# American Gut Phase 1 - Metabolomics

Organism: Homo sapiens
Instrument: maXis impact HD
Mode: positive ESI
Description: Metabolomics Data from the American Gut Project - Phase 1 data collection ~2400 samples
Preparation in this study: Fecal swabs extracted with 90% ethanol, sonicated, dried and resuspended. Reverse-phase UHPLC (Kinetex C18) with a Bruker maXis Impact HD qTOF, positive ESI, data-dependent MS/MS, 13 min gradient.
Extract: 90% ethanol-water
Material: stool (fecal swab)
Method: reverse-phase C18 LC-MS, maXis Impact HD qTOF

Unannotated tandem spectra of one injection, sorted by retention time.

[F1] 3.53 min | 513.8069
**vs (>70%)** 89.0585,133.0851,505.2925
**s (30-70%)** 177.1121,505.7930
**m (10-30%)** 513.8027,188.1025,503.3182,232.1285,502.8157,221.1375,144.0762,494.3047,265.1637

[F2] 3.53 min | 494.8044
**vs (>70%)** 89.0583,133.0840,177.1100
**m (10-30%)** 199.1248,124.0803,221.1379,155.0970,87.0427,102.0675,164.1030,134.0854,131.0671,243.1502
**w (<10%)** 178.1156

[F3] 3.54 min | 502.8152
**vs (>70%)** 89.0583,133.0849
**s (30-70%)** 177.1103,221.1363
**m (10-30%)** 199.1246,243.1486,188.1014,494.3015,146.0943,155.0961
**w (<10%)** 210.1158,501.2624,134.0862,103.0382

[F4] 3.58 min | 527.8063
**vs (>70%)** 89.0592,133.0844
**s (30-70%)** 177.1114,188.1030,144.0750
**m (10-30%)** 166.0909,232.1300,210.1185,87.0413,254.1426,221.1383,199.1257,155.0969,524.8264

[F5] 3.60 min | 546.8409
**vs (>70%)** 89.0591,133.0848
**s (30-70%)** 177.1104,221.1366
**m (10-30%)** 188.1007,545.2820,265.1655,210.1147,166.0894,546.8426,155.0993
**w (<10%)** 243.1505,199.1306,538.8298

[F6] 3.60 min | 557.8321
**vs (>70%)** 89.0586,133.0849,557.8311
**s (30-70%)** 549.3181,549.8210,177.1122,546.8417,547.3435
**m (10-30%)** 221.1344,555.8537,210.1150,276.1565,188.0996,232.1285

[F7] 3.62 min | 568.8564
**vs (>70%)** 89.0591,133.0855
**s (30-70%)** 177.1115,567.2999
**m (10-30%)** 265.1638,221.1384,144.0748,243.1499,166.0878,232.1307,252.1647,155.0979,199.1230,87.0428

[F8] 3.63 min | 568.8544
**vs (>70%)** 133.0850,89.0584
**s (30-70%)** 177.1116,221.1373
**m (10-30%)** 243.1516,567.2994,265.1621,199.1257,232.1283,87.0431,210.1176,254.1397,568.8481,166.0885

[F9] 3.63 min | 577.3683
**vs (>70%)** 133.0844,89.0587
**s (30-70%)** 568.8565,177.1114,577.3687,569.3557,571.3298
**m (10-30%)** 571.8333,232.1304,210.1173,80.0539,221.1384,144.0764,134.0864

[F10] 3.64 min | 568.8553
**vs (>70%)** 133.0846
**s (30-70%)** 89.0590,177.1125
**m (10-30%)** 221.1397,568.8530,243.1516,567.2971,210.1174,560.3414,265.1630
**w (<10%)** 87.0420,199.1209,188.1021,166.0891

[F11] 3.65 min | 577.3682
**vs (>70%)** 89.0590,133.0841
**s (30-70%)** 568.8550,177.1118,571.3345,577.3636,569.3567,265.1615
**m (10-30%)** 221.1381,571.8383,144.0748,188.1033,243.1455,560.3350

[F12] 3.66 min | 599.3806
**vs (>70%)** 133.0845,89.0591,599.3823
**s (30-70%)** 590.8691,177.1104,593.3458,591.3708
**m (10-30%)** 593.8454,591.8754,144.0766,254.1472,265.1673,276.1522,582.8611

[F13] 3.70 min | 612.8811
**vs (>70%)** 133.0839
**s (30-70%)** 89.0589,177.1112
**m (10-30%)** 221.1382,232.1279,611.3260,243.1516,612.8812,199.1236,210.1141,175.0922,155.0994,254.1442,188.1030

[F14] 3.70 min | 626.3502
**vs (>70%)** 623.0315
**m (10-30%)** 626.3458,624.0348,624.3731,623.8735,133.0856,89.0591
**w (<10%)** 177.1119,541.0089,622.0328,221.1363,245.9367,615.3542,247.9311

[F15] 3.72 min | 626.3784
**vs (>70%)** 623.0333
**s (30-70%)** 133.0853,624.0312
**m (10-30%)** 177.1113,624.3760,89.0591
**w (<10%)** 221.1375,623.8676,199.1238,541.0043,243.1547,622.0329,155.0987,615.8560

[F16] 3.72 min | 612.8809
**vs (>70%)** 133.0844,89.0590
**s (30-70%)** 177.1115
**m (10-30%)** 221.1403,611.3248,265.1672,210.1139,199.1208,274.1835,612.8802,327.2050
**w (<10%)** 353.2141,131.0717,309.1862

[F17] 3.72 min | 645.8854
**vs (>70%)** 645.8851,133.0847
**s (30-70%)** 643.4048,643.9076,89.0592,177.1116
**m (10-30%)** 634.8894,637.8729,144.0779,637.3673,644.0077,635.3992,221.1378,635.8934

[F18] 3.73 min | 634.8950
**vs (>70%)** 133.0845
**s (30-70%)** 89.0588,177.1111
**m (10-30%)** 634.8907,243.1532,633.3392,221.1411,622.8488,166.0862,631.3647
**w (<10%)** 210.1151,265.1634,87.0456,298.1682

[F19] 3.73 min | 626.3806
**vs (>70%)** 623.0314
**s (30-70%)** 624.0357
**m (10-30%)** 89.0581,133.0857,177.1112,221.1384
**w (<10%)** 541.0091,623.8676,199.1238,246.9203,87.0426,622.0234,615.3561,540.0070

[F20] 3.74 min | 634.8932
**vs (>70%)** 133.0833,89.0580,177.1116
**s (30-70%)** 634.8922
**m (10-30%)** 243.1523,633.3385,221.1386,166.0903,265.1632,144.0766,626.8802,87.0423,626.3858,103.0365

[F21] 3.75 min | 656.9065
**vs (>70%)** 133.0843,89.0598
**s (30-70%)** 177.1116,656.9063
**m (10-30%)** 87.0425,166.0897,265.1655,655.3585,221.1406,175.0956,287.1763,80.0536,155.0966,648.3790

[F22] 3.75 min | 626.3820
**vs (>70%)** 623.0297
**s (30-70%)** 624.0349
**m (10-30%)** 89.0582
**w (<10%)** 133.0838,177.1125,541.0051,622.0233,155.0988,559.0132,221.1366,393.9694,289.9396,246.9182,476.9912

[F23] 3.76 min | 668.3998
**vs (>70%)** 133.0843
**s (30-70%)** 89.0590,665.4185,668.4013,665.9193,177.1118
**m (10-30%)** 657.4097,666.4288,659.8893,117.0895,656.8963,659.3798,221.1369,199.1235

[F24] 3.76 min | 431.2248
**vs (>70%)** 431.2223
**s (30-70%)** 133.0847
**m (10-30%)** 89.0583,155.0982,177.1108,102.0689,80.0542
**w (<10%)** 124.0805,221.1346,90.0627,168.1079,131.0674,174.0730,87.0427

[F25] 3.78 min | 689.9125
**vs (>70%)** 89.0587,689.9137,687.4348
**s (30-70%)** 687.9370,133.0848,177.1099,678.9174
**m (10-30%)** 681.3932,124.0783,679.4327,622.0204,117.0873,166.0899,188.1006

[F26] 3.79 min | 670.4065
**vs (>70%)** 133.0850,89.0592,221.1377
**s (30-70%)** 177.1106,667.8959,668.3915,87.0419
**m (10-30%)** 309.1900,243.1463,287.6844,265.1602,199.1231,188.1069,102.0664

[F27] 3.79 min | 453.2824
**vs (>70%)** 89.0590,133.0856
**s (30-70%)** 177.1089,215.1270,221.1364,124.0807
**m (10-30%)** 199.1255,155.0991,102.0679,188.0993,134.0884,168.1050,435.2551,87.0400

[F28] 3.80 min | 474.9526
**vs (>70%)** 133.0841
**s (30-70%)** 89.0589,177.1105,210.1160,188.1043
**m (10-30%)** 221.1414,166.0883,124.0804,144.0783,134.0900,254.1387,199.1269,232.1329
**w (<10%)** 175.0892

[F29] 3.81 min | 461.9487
**vs (>70%)** 89.0588,133.0848
**s (30-70%)** 177.1104,124.0824
**m (10-30%)** 146.0944,155.0987,199.1258,221.1357,164.1056,102.0671,80.0533
**w (<10%)** 210.1110,188.1041,176.1003

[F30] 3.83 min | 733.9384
**vs (>70%)** 89.0583,731.4644,733.9387,731.9593,133.0849
**s (30-70%)** 177.1090
**m (10-30%)** 221.1390,87.0419,115.0713,722.9561,523.8245,655.3531,723.4528,628.3779

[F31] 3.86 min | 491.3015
**vs (>70%)** 133.0839,89.0590
**s (30-70%)** 177.1116,489.2357,155.0988,124.0800
**m (10-30%)** 87.0420,221.1348,166.0910,80.0525,146.0936
**w (<10%)** 254.1378,102.0658,178.1168

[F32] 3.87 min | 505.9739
**vs (>70%)** 89.0582,133.0847
**s (30-70%)** 177.1114
**m (10-30%)** 124.0800,102.0674,221.1375,155.0985,199.1254,87.0452,80.0544,146.0925,243.1493
**w (<10%)** 131.0677,276.1537

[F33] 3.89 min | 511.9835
**vs (>70%)** 89.0585,215.1269,133.0846
**s (30-70%)** 177.1107
**m (10-30%)** 124.0797,166.0924,479.2776,155.0982,497.2909,210.1169,131.0684,199.1221,102.0668,190.1198

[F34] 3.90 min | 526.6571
**vs (>70%)** 133.0851,89.0587,177.1102
**s (30-70%)** 221.1392
**m (10-30%)** 144.0753,155.0993,80.0544,215.1285,166.0875,102.0668,210.1161,232.1247,134.0885,254.1434

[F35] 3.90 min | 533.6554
**vs (>70%)** 133.0849
**s (30-70%)** 89.0582,177.1108
**m (10-30%)** 221.1373,199.1235,102.0670,155.0972,210.1148,117.0892,144.0759,80.0544,124.0795
**w (<10%)** 254.1483,188.1019

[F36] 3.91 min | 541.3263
**vs (>70%)** 89.0583,133.0849,177.1113,215.1266
**s (30-70%)** 188.1018,221.1367,166.0889,523.3057,199.1250
**m (10-30%)** 210.1180,232.1308,144.0779,124.0807,102.0668

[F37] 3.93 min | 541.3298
**vs (>70%)** 133.0838
**s (30-70%)** 89.0588,215.1252
**m (10-30%)** 221.1370,177.1132,155.0986,199.1249,87.0427,303.1757,166.0902,124.0780,188.1009,210.1158,523.3146

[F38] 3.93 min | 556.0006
**vs (>70%)** 215.1283,89.0590,133.0836
**s (30-70%)** 177.1114,221.1397,188.1034,303.1804
**m (10-30%)** 166.0864,199.1245,102.0661,210.1147,243.1480,541.3301,254.1451

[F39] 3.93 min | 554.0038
**vs (>70%)** 89.0593,133.0841,177.1107
**s (30-70%)** 215.1283,221.1366
**m (10-30%)** 144.0747,243.1493,259.1535,265.1611,254.1427,188.1041,199.1249,124.0800,80.0543

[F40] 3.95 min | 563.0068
**vs (>70%)** 133.0849,89.0593
**s (30-70%)** 177.1130
**m (10-30%)** 188.1025,199.1252,102.0668,221.1367,146.0921,124.0765,80.0548,243.1455
**w (<10%)** 155.0968,561.2421,265.1520

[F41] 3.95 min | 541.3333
**vs (>70%)** 89.0583,215.1268
**s (30-70%)** 133.0857,177.1113,124.0813,199.1266
**m (10-30%)** 80.0535,166.0892,87.0453,541.3260,303.1763,210.1172,259.1494,168.1070

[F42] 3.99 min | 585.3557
**vs (>70%)** 133.0849
**s (30-70%)** 89.0592,177.1112,215.1253,221.1366
**m (10-30%)** 144.0763,87.0425,117.0903,585.3517,257.8217,199.1209,577.7086,146.0922,155.0977

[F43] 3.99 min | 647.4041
**vs (>70%)** 215.1266
**m (10-30%)** 647.4085,133.0855,216.1310,611.3632,303.1794,629.3749,89.0590
**w (<10%)** 115.0744,197.1169,259.1559,347.2037,391.2338,509.2464

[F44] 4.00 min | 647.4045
**vs (>70%)** 215.1262
**m (10-30%)** 647.3984,216.1293,89.0587,303.1770,259.1514
**w (<10%)** 629.3752,177.1126,347.2111,133.0845,630.3778,611.3707,197.1172,115.0732

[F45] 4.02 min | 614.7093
**vs (>70%)** 133.0858,177.1122
**s (30-70%)** 89.0585,155.0983,190.1199,124.0806,243.1497
**m (10-30%)** 102.0694,230.1616,215.1264,175.0945,144.0782,188.1044,303.1704

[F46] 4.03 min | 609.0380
**vs (>70%)** 133.0850
**s (30-70%)** 89.0580,177.1128
**m (10-30%)** 102.0671,124.0781,180.1042,80.0543,146.0947,155.0986,243.1485,175.0974,276.1536,153.0840,188.0997

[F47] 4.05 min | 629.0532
**vs (>70%)** 89.0577,133.0844
**s (30-70%)** 221.1355,177.1110,254.1422
**m (10-30%)** 243.1575,215.1322,144.0747,199.1209,155.0983,131.0689,124.0795,188.1029,621.7042

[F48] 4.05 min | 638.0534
**vs (>70%)** 133.0858,177.1120,89.0583
**s (30-70%)** 221.1365,199.1250
**m (10-30%)** 102.0675,131.0643,232.1310,243.1457,265.1622,315.1927,635.3715,271.1834,635.0225

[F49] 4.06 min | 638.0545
**vs (>70%)** 133.0848,89.0593
**s (30-70%)** 177.1101,221.1381,124.0807
**m (10-30%)** 199.1258,87.0424,635.3132,212.1372,168.1090,155.0964,123.0771,225.1921,309.1924

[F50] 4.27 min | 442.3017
**vs (>70%)** 143.1053
**m (10-30%)** 425.2744
**w (<10%)** 144.1090,426.2816,442.3028,133.0827,115.0791,186.0314,147.1218,188.1021,327.2171,403.1562,340.2290,91.0751

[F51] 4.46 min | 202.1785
**vs (>70%)** 202.1791
**s (30-70%)** 174.1836,184.1691
**m (10-30%)** 175.1891
**w (<10%)** 102.9743,155.0869,158.0272

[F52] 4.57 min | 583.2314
**vs (>70%)** 583.2369
**m (10-30%)** 463.1989,523.1999,558.0258,426.2548,177.1110,580.6469,403.1690,556.9875,199.1364,127.1158,185.1295,409.1938,97.0679

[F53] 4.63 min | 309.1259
**vs (>70%)** 249.1109,275.1144
**s (30-70%)** 94.0387,177.1352,229.1808,218.1567,117.9937,129.0704,110.0662,154.1243,161.0946,249.1377,227.1247,119.0831

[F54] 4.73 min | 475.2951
**vs (>70%)** 374.3043,136.0774,428.8027,429.2856,93.0667,202.8558,239.1424,201.1263,413.2670,473.2667
**s (30-70%)** 473.0846,387.2342,327.2137,318.1622

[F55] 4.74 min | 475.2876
**vs (>70%)** 475.2870
**m (10-30%)** 429.2784,473.2598,115.0591
**w (<10%)** 136.0777,428.1744,87.0457,219.1483,188.0200,221.1329,262.1264,429.0816,121.0660,133.1029

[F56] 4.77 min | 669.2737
**vs (>70%)** 669.2766
**m (10-30%)** 185.1346,609.2561,541.0123,612.2777,135.1152,549.2255,133.0659
**w (<10%)** 342.2202,385.7252,429.1718,540.3020,292.0415,507.2493

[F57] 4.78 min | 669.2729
**vs (>70%)** 669.2730
**m (10-30%)** 169.0989,609.2533,227.1404,264.1469,177.1087,168.0960,135.1161,166.0919,309.1441,549.2202,250.1296,162.9288,572.1803

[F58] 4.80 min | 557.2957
**vs (>70%)** 557.2880
**s (30-70%)** 541.3926
**m (10-30%)** 117.0902,175.1313
**w (<10%)** 233.1791,331.1847,555.2693,155.1265,392.2537,495.2117,555.2407,520.2191,223.0663,251.1925

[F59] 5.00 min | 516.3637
**vs (>70%)** 171.1373
**m (10-30%)** 514.3600,497.3322,172.1408
**w (<10%)** 498.3358,133.0848,89.0585

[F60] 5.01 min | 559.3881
**vs (>70%)** 171.1370
**m (10-30%)** 541.3578,172.1401
**w (<10%)** 559.3867,89.0585,133.0849,542.3600
